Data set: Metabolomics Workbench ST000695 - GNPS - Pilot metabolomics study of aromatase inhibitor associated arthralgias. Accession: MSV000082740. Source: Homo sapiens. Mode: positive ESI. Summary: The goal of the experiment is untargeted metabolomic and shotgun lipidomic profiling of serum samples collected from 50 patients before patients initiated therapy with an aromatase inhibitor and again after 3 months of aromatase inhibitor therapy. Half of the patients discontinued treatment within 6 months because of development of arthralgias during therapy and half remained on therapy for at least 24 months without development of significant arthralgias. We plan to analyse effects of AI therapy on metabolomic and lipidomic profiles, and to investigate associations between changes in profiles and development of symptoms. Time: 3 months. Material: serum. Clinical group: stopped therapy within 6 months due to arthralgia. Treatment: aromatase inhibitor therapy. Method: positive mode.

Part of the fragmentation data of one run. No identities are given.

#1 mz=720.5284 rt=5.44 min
(100.1124,14)
(184.0717,37)
(185.0714,9)
(280.2648,16)
(415.1710,15)
(461.7972,25)
(500.4800,60)
(518.4901,95)
(621.3450,472)
(680.4153,40)
(680.4371,29)
(690.9938,72)
(720.5330,999)

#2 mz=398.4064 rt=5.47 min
(59.0630,999)
(103.0741,37)
(225.1574,28)
(271.1336,61)
(340.3570,102)
(353.3540,139)
(380.2276,54)
(381.3449,72)

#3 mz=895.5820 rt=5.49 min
(184.0735,177)
(701.5594,999)
(895.5877,318)

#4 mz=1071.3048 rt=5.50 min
(518.4930,39)
(701.5409,13)
(720.5302,13)
(721.0328,123)
(723.5444,108)
(724.5552,13)
(863.5011,14)
(877.2975,24)
(951.4232,7)
(1071.3151,999)

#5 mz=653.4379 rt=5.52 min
(59.0623,7)
(119.0843,154)
(195.0279,19)
(585.1763,33)
(653.4330,999)

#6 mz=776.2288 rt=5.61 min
(125.0007,34)
(149.0454,21)
(184.0729,324)
(185.0766,84)
(221.0866,20)
(223.0723,34)
(281.0511,114)
(297.0814,54)
(299.0560,36)
(341.0185,67)
(355.0709,355)
(359.0370,53)
(371.0998,304)
(389.1045,35)
(415.0359,78)
(429.0931,126)
(445.1193,202)
(503.1065,115)
(519.1358,44)
(593.4747,22)
(652.4569,36)
(717.4548,57)
(723.5308,29)
(725.1600,38)
(741.1959,161)
(741.2233,34)
(741.2349,24)
(776.2324,999)

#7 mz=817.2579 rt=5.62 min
(59.0637,99)
(179.1058,113)
(184.0749,64)
(196.0385,32)
(219.1754,187)
(220.1767,20)
(233.1851,70)
(318.1713,33)
(424.2279,9)
(470.2409,30)
(582.3565,11)
(623.0286,23)
(708.5285,101)
(711.5295,110)
(713.5469,37)
(749.5673,38)
(758.4220,50)
(758.5632,130)
(759.5714,84)
(785.5250,38)
(787.0308,26)
(817.2547,999)

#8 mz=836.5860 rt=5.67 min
(184.0726,156)
(778.5360,999)
(836.5891,334)

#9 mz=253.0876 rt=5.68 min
(59.0627,410)
(88.9375,29)
(114.9504,20)
(116.9679,644)
(134.9787,48)
(152.9877,29)
(195.0347,999)
(253.0891,120)

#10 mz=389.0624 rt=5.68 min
(116.9679,263)
(134.9771,34)
(152.9896,22)
(195.0360,999)
(371.0549,202)
(389.0638,74)

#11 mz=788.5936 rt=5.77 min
(184.0730,137)
(730.5377,999)
(788.5922,236)

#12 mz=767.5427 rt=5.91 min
(184.0732,145)
(185.0779,20)
(195.0403,13)
(265.2531,16)
(551.4969,19)
(573.4799,9)
(577.5220,40)
(578.5195,263)
(584.4328,13)
(584.4929,40)
(584.5186,16)
(595.4667,41)
(595.5074,10)
(626.5203,70)
(708.4922,67)
(709.5317,20)
(709.5697,23)
(719.4532,19)
(726.5423,20)
(732.5557,9)
(747.2075,21)
(750.5431,29)
(750.5688,9)
(753.5275,15)
(756.5495,190)
(758.5640,37)
(763.9108,12)
(767.5416,999)

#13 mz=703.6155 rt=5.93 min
(86.0979,36)
(125.0001,68)
(184.0729,999)
(685.5614,109)
(701.3168,57)

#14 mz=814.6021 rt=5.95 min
(184.0728,121)
(756.5516,999)
(814.6030,180)

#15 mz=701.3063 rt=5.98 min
(125.0051,24)
(184.0750,999)

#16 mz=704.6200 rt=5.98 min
(86.0981,22)
(125.0000,43)
(184.0728,999)
(185.0762,378)
(686.5658,84)
(702.3134,51)

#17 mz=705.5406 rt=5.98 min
(124.9999,20)
(184.0733,999)
(185.0763,315)
(186.0768,121)
(687.5685,40)
(703.3245,22)

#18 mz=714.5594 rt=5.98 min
(184.0730,377)
(185.0744,21)
(502.5176,28)
(520.4979,39)
(542.4675,29)
(542.4958,65)
(573.4865,257)
(666.4825,335)
(697.4916,22)
(703.5716,999)
(714.5701,110)

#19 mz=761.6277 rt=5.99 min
(184.0732,250)
(703.5728,999)
(761.6177,123)

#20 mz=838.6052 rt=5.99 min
(184.0733,103)
(780.5526,999)
(838.6052,147)

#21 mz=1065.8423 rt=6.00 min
(184.0740,204)
(542.4989,21)
(666.4774,76)
(666.5049,30)
(703.5685,999)
(704.5765,109)
(725.5516,709)
(726.5517,24)
(780.5412,36)
(780.5576,82)
(802.5040,33)
(807.5956,25)
(1065.8538,283)

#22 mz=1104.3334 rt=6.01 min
(184.0744,118)
(666.4675,36)
(666.4921,69)
(703.5671,799)
(704.5792,107)
(725.5557,999)
(726.5425,86)
(726.5650,73)
(727.5582,63)
(743.4663,25)
(780.5392,70)
(780.5690,30)
(802.5374,110)
(845.0776,27)
(1104.3341,512)

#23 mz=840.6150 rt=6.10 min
(184.0737,100)
(782.5669,999)
(840.6169,201)

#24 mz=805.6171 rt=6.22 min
(184.0737,269)
(600.5016,9)
(621.4838,11)
(622.4907,39)
(645.4883,8)
(746.4832,48)
(782.5673,37)
(787.6010,8)
(805.6182,999)

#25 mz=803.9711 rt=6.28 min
(184.0731,486)
(185.0758,37)
(782.5667,973)
(783.5697,999)
(784.5690,179)

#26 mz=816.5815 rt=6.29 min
(184.0727,353)
(185.0762,35)
(758.5665,152)
(782.5680,92)
(783.5648,78)
(806.5652,475)
(807.5689,999)
(808.5734,859)
(809.5751,288)
(816.5829,439)

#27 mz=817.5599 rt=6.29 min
(184.0724,764)
(185.0766,113)
(623.4933,59)
(645.4827,139)
(758.5692,88)
(759.5738,514)
(759.6187,21)
(769.4625,137)
(769.4907,44)
(782.5619,219)
(783.5679,295)
(784.5678,226)
(785.5463,26)
(785.5774,62)
(805.5728,22)
(806.5664,999)
(807.5706,506)
(808.5750,608)
(809.5794,538)
(810.5808,333)
(811.5603,28)
(811.5987,38)
(814.9649,22)

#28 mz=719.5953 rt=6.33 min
(184.0730,359)
(185.0759,101)
(186.0771,42)
(701.5835,14)
(719.5941,999)

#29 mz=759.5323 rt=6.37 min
(86.0977,40)
(125.0000,79)
(184.0726,999)
(184.9618,38)
(185.0753,382)
(496.3384,27)
(497.3420,33)
(576.5043,21)
(757.1338,149)

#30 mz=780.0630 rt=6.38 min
(184.0729,513)
(185.0759,65)
(758.5657,688)
(759.5694,999)
(760.5720,419)

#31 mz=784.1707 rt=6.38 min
(124.9998,40)
(184.0727,999)
(185.0756,176)
(781.0601,27)

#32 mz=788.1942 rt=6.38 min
(184.0748,999)
(185.0747,240)
(185.0897,51)
(186.0771,185)
(187.0813,68)
(758.5650,724)
(758.6020,135)
(759.5697,719)
(759.6085,86)
(770.5505,139)
(782.5140,70)
(782.5443,70)
(782.5723,625)
(783.5471,315)
(783.5712,513)
(783.5929,308)

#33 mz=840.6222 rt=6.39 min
(184.0731,112)
(782.5665,999)
(840.6185,142)

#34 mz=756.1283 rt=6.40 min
(184.0729,999)
(733.5651,58)
(753.1543,33)

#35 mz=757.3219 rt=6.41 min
(60.0861,24)
(184.0730,999)
(185.0789,93)
(571.4726,29)
(733.5460,41)
(754.5667,25)

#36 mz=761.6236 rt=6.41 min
(124.9997,22)
(184.0734,999)
(185.0763,405)
(186.0776,298)
(187.0800,36)
(759.1323,55)

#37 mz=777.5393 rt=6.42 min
(184.0736,53)
(185.0721,7)
(443.2523,6)
(478.3305,100)
(502.3307,96)
(521.2982,9)
(575.5058,53)
(605.5394,10)
(605.5698,7)
(636.4858,6)
(637.4199,13)
(637.9429,6)
(640.2727,6)
(649.4212,39)
(664.2595,10)
(737.4344,33)
(737.4558,27)
(758.5718,142)
(759.5740,34)
(760.5577,25)
(760.5819,15)
(761.5732,15)
(777.5421,999)

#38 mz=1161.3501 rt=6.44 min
(184.0727,114)
(758.5667,883)
(759.5687,92)
(780.5483,94)
(781.5512,89)
(782.5668,999)
(783.5681,63)
(804.5508,53)
(805.5506,46)
(806.5674,186)
(808.5829,20)
(1161.3384,114)

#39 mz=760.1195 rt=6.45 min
(86.0979,27)
(125.0001,53)
(184.0729,999)
(185.0762,251)
(757.1326,32)

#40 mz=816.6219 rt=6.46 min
(184.0732,144)
(758.5677,999)
(808.5820,26)
(816.6158,188)

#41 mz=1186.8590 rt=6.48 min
(184.0726,190)
(758.5684,638)
(759.5693,283)
(760.5826,20)
(780.5503,93)
(781.5546,92)
(782.5663,999)
(783.5691,484)
(784.5765,138)
(784.6080,23)
(785.5862,71)
(804.5280,27)
(804.5665,28)
(805.5435,90)
(806.5652,352)
(807.5698,234)
(808.5831,895)
(809.5851,336)
(810.5797,29)
(821.5940,40)
(830.5660,134)
(831.5555,76)
(831.5993,28)
(832.5800,198)
(833.5836,91)
(1186.8456,255)

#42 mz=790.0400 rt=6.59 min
(86.0984,21)
(125.0007,39)
(184.0727,999)
(185.0764,69)
(186.0773,107)
(187.0784,54)
(478.3320,20)
(502.3235,52)
(550.3245,59)
(648.4948,49)
(649.5176,412)
(731.5746,49)
(731.6102,226)
(758.5593,150)
(759.5682,133)
(760.5657,141)
(772.5948,23)
(780.5618,26)
(784.5854,132)
(785.5711,141)
(786.5861,131)
(787.5869,50)
(788.0453,67)
(790.0478,345)

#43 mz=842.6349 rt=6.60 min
(184.0732,114)
(784.5827,999)
(842.6341,162)

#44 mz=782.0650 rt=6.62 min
(125.0002,27)
(184.0726,999)
(185.0763,42)
(598.4871,33)
(722.4744,40)
(753.5781,20)
(758.5617,65)
(759.5694,162)
(760.5731,190)
(761.5779,112)
(762.5775,30)
(780.0439,20)

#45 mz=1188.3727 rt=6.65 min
(184.0729,68)
(758.5659,56)
(759.5733,24)
(772.5782,21)
(773.5860,26)
(782.5638,33)
(783.5660,23)
(784.5824,999)
(785.5838,158)
(786.5918,41)
(806.5670,60)
(807.5658,56)
(808.5822,504)
(809.5882,74)
(810.5918,32)
(1188.3604,79)

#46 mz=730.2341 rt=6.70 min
(184.0730,999)
(589.5193,876)

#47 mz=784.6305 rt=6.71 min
(86.0972,39)
(124.9995,85)
(184.0723,999)
(184.9611,59)
(185.0726,26)
(185.1671,20)
(496.3378,48)
(601.5156,25)
(782.0657,210)

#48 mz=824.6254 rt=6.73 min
(184.0721,181)
(766.5695,999)

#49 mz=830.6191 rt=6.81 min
(184.0730,143)
(647.4918,66)
(771.4913,77)
(772.5823,999)

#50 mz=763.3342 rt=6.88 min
(124.9998,37)
(184.0733,999)
(185.0760,300)
(186.0776,171)

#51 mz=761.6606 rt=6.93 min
(86.0980,32)
(125.0002,72)
(184.0731,999)
(185.0759,433)
(496.3379,22)
(497.3417,28)
(759.1438,152)
